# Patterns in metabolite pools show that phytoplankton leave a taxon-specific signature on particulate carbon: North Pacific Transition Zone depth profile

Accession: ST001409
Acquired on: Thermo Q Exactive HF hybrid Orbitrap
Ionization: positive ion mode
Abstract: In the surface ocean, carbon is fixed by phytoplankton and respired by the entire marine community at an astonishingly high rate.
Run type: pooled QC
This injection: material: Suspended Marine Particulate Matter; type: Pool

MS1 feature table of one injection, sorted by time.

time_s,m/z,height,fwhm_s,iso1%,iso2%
601,192.138,4.5e4,10,-,-
602,131.070,2.6e5,14,-,-
602,271.129,1.5e5,13,-,-
602,98.985,1.3e5,8,-,-
602,259.084,1.2e5,8,-,-
602,152.047,6.3e4,11,-,-
602,289.139,3.9e4,7,-,-
602,199.014,3.7e4,8,-,-
603,113.071,1.6e5,41,-,-
603,144.066,7.4e4,17,-,-
603,172.037,6.7e4,10,-,-
603,140.011,6.4e4,8,-,-
603,170.010,4.7e4,11,-,-
603,757.016,4.3e4,12,-,-
604,135.454,2.5e5,6,-,-
604,223.064,1.2e5,7,-,-
604,122.548,7.9e4,29,-,-
604,88.022,7.1e4,11,-,-
604,714.030,5.3e4,12,-,-
605,134.643,2.7e5,7,-,-
605,227.526,1.1e5,15,-,-
605,716.026,6.9e4,50,-,-
605,232.044,6.4e4,7,-,-
605,757.093,5.5e4,35,-,-
605,722.016,4.7e4,57,-,-
605,288.290,4.1e4,38,-,-
606,62.019,1.5e5,8,-,-
606,120.024,1.5e5,11,-,-
606,61.011,1.2e5,11,-,-
606,141.067,6.6e4,28,-,-
606,165.071,6.0e4,22,-,-
607,114.055,1.6e5,13,-,-
607,73.029,1.5e5,10,-,-
607,165.058,6.9e4,6,-,-
607,65.023,6.4e4,8,-,-
607,755.097,5.2e4,22,-,-
607,128.082,4.9e4,22,-,-
607,102.034,4.7e4,39,-,-
608,134.082,7.6e4,14,-,-
608,138.973,7.2e4,7,-,-
608,73.065,4.0e4,42,-,-
608,130.063,2.4e5,9,-,-
608,718.022,9.0e4,56,-,-
608,87.045,7.0e4,9,-,-
608,447.692,6.7e4,52,-,-
608,217.107,4.6e4,42,-,-
608,365.207,4.1e4,23,-,-
608,170.093,4.0e4,19,-,-
608,180.113,3.8e4,29,-,-
608,91.095,3.7e4,28,-,-
608,82.014,3.6e4,8,-,-
609,303.155,2.2e5,11,-,-
609,127.050,1.4e5,16,-,-
609,242.223,1.2e5,16,-,-
609,720.020,8.0e4,65,-,-
609,359.181,6.0e4,17,-,-
609,879.065,4.6e4,7,-,-
609,82.053,4.5e4,181,-,-
610,105.091,6.9e4,66,-,-
610,147.114,6.1e4,16,-,-
610,89.110,5.0e4,14,-,-
610,154.097,4.8e4,39,-,-
610,189.113,4.3e4,44,-,-
610,278.211,3.6e4,6,-,-
611,144.102,2.4e5,10,-,-
611,161.092,1.3e5,13,-,-
611,181.108,4.0e4,16,-,-
611,137.071,3.7e4,12,-,-
611,759.090,3.7e4,32,-,-
611,401.248,3.5e4,10,-,-
612,185.128,4.8e4,10,-,-
612,313.176,4.6e4,31,-,-
612,98.061,3.8e4,21,-,-
613,142.098,3.4e4,19,-,-
614,174.113,1.4e5,42,-,-
614,182.094,5.5e4,5,-,-
614,126.077,5.4e4,13,-,-
614,164.126,3.5e4,5,-,-
615,227.530,4.3e4,7,-,-
615,261.039,3.8e4,6,-,-
615,122.060,3.7e4,24,-,-
616,132.138,5.9e4,41,-,-
616,266.223,4.7e4,45,-,-
616,152.047,4.6e4,31,-,-
616,167.154,3.6e4,42,-,-
616,207.072,3.2e4,7,-,-
616,192.138,3.2e4,19,-,-
616,175.087,3.2e4,13,-,-
617,275.091,6.8e4,18,-,-
617,163.098,5.3e4,44,-,-
617,311.068,3.6e4,10,-,-
618,119.084,3.8e4,20,-,-
618,143.049,3.2e4,18,-,-
618,153.102,3.2e4,13,-,-
619,168.069,2.2e5,24,-,-
619,192.062,4.3e4,40,-,-
619,273.148,3.9e4,10,-,-
619,423.183,3.8e4,11,-,-
619,717.561,3.7e4,9,-,-
619,145.076,3.4e4,7,-,-
